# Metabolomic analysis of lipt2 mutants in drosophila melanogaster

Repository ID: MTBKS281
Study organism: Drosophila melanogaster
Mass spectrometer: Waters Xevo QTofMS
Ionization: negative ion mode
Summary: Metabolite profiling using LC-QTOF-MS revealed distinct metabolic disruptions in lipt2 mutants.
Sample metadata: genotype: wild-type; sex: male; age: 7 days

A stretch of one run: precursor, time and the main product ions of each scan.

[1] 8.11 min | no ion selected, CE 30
strong (>30%): 59.0 100.9 108.9 116.9 141.0 157.0 160.8 162.8
medium (5-30%): 70.9 85.0 92.9 94.9 96.0 97.0 110.9 118.9 120.0 127.0 130.9 133.0 143.0 217.0

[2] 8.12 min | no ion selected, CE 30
strong (>30%): 59.0 97.0 99.9 100.9 116.9 130.9 141.0 160.8 162.8 217.0
medium (5-30%): 70.9 71.0 85.0 92.9 101.9 108.9 132.9 134.9 146.1 148.0 157.0 164.8

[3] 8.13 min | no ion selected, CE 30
strong (>30%): 59.0 94.9 100.9 116.9 160.8 162.8 217.0
medium (5-30%): 70.9 85.0 87.0 89.0 96.0 99.9 101.9 108.9 110.9 141.0 146.1 148.0 157.0 173.0 190.0

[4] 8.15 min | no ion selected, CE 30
strong (>30%): 59.0 100.9 116.9 141.0 148.0 160.8 162.8
medium (5-30%): 87.0 89.0 92.1 92.9 94.9 97.0 99.9 101.9 108.9 110.9 120.0 127.0 157.0 181.1 217.0

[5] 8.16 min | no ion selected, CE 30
strong (>30%): 59.0 100.9 157.0
medium (5-30%): 85.0 92.9 97.0 99.9 101.9 108.9 113.0 116.9 125.1 131.0 141.0 148.0 160.8 162.8 208.1 217.0 323.0 565.0 603.0

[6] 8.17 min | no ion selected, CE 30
strong (>30%): 59.0 92.9 100.9 208.1 323.0 603.0
medium (5-30%): 79.0 85.0 87.0 108.9 116.9 123.0 127.0 130.9 134.9 141.0 156.0 157.0 160.8 209.1 324.0 565.1

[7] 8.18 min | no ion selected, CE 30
strong (>30%): 59.0 100.9 141.0 208.1 323.0 565.1
medium (5-30%): 87.0 92.9 96.0 97.0 108.9 116.9 123.0 125.1 143.0 157.0 160.8 162.8 385.0 566.1 603.0 641.0

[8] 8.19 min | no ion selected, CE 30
strong (>30%): 59.0 100.9 208.1 323.0 565.0
medium (5-30%): 79.0 85.0 97.0 99.9 108.9 116.9 123.0 129.1 141.0 157.0 160.8 199.0 217.0 241.0 566.0 603.0 640.9

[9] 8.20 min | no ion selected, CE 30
strong (>30%): 59.0 100.9 323.0 565.0
medium (5-30%): 72.9 97.0 99.9 108.9 110.9 116.9 123.0 130.9 141.0 160.8 162.8 164.8 208.1 324.0 385.0 587.0 603.0 641.0

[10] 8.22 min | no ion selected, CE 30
strong (>30%): 323.0 565.0
medium (5-30%): 59.0 79.0 100.9 108.9 110.9 141.0 157.0 160.8 162.8 164.8 241.0 324.0 376.9 385.0 566.0 587.0 603.0 604.0 641.0
weak (<5%): 70.9

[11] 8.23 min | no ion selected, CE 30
strong (>30%): 323.0 565.0
medium (5-30%): 59.0 79.0 87.0 97.0 100.9 116.9 127.0 157.0 160.8 162.8 169.0 211.0 217.0 321.0 324.0 560.0 566.1 603.0 604.0 641.0

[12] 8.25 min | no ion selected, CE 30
strong (>30%): 323.0 565.0
medium (5-30%): 59.0 85.0 92.9 97.1 100.9 108.9 116.9 134.9 141.0 157.0 160.8 211.0 241.0 324.0 566.1 587.0 603.0 641.0
weak (<5%): 79.0 94.9
